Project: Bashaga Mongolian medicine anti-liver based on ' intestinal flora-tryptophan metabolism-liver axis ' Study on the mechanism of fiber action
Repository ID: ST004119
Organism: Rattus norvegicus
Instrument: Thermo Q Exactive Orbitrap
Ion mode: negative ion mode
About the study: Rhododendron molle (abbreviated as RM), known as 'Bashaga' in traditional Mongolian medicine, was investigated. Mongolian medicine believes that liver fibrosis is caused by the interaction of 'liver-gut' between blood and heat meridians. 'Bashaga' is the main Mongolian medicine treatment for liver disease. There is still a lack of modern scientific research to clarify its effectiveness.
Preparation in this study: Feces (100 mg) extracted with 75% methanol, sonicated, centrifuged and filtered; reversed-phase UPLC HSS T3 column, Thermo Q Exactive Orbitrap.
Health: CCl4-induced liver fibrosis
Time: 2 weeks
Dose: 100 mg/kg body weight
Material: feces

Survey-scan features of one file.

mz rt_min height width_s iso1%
146.9600 7.62 5.9e4 52 -
311.1686 7.62 5.1e4 61 -
214.8751 7.62 3.8e4 13 -
213.9159 7.66 3.6e5 44 -
103.9189 7.66 2.7e5 53 -
239.9032 7.66 2.4e5 42 -
149.9120 7.66 2.2e5 53 -
510.3252 7.66 2.2e5 7 44
163.9277 7.66 1.5e5 94 -
241.1805 7.66 9.7e4 15 -
217.8650 7.66 6.8e4 11 -
136.9086 7.66 6.1e4 114 -
504.3411 7.66 5.1e4 9 -
314.8173 7.66 5.0e4 46 -
217.8770 7.66 4.3e4 15 -
320.8861 7.66 4.2e4 57 -
211.9459 7.66 3.7e4 13 -
306.8155 7.66 3.7e4 37 -
463.2896 7.66 3.7e4 22 -
529.3152 7.66 3.6e4 15 -
552.3096 7.66 2.8e4 15 -
490.3621 7.66 2.6e4 13 -
102.9474 7.69 2.6e5 98 -
277.1442 7.69 2.2e5 9 -
291.1600 7.69 1.4e5 15 -
471.3476 7.69 1.2e5 9 -
543.2571 7.69 9.0e4 11 -
191.9454 7.69 8.0e4 48 -
341.2694 7.69 7.3e4 9 -
155.8959 7.69 4.5e4 70 -
123.8933 7.69 4.3e4 31 -
473.2900 7.69 3.8e4 33 -
396.0921 7.73 4.4e5 9 -
535.2731 7.73 4.0e5 15 30
371.1524 7.73 3.3e5 9 -
398.0892 7.73 3.0e5 9 13
363.2210 7.73 2.5e5 11 -
347.2224 7.73 2.0e5 9 -
491.3376 7.73 1.9e5 13 31
620.1898 7.73 1.8e5 9 -
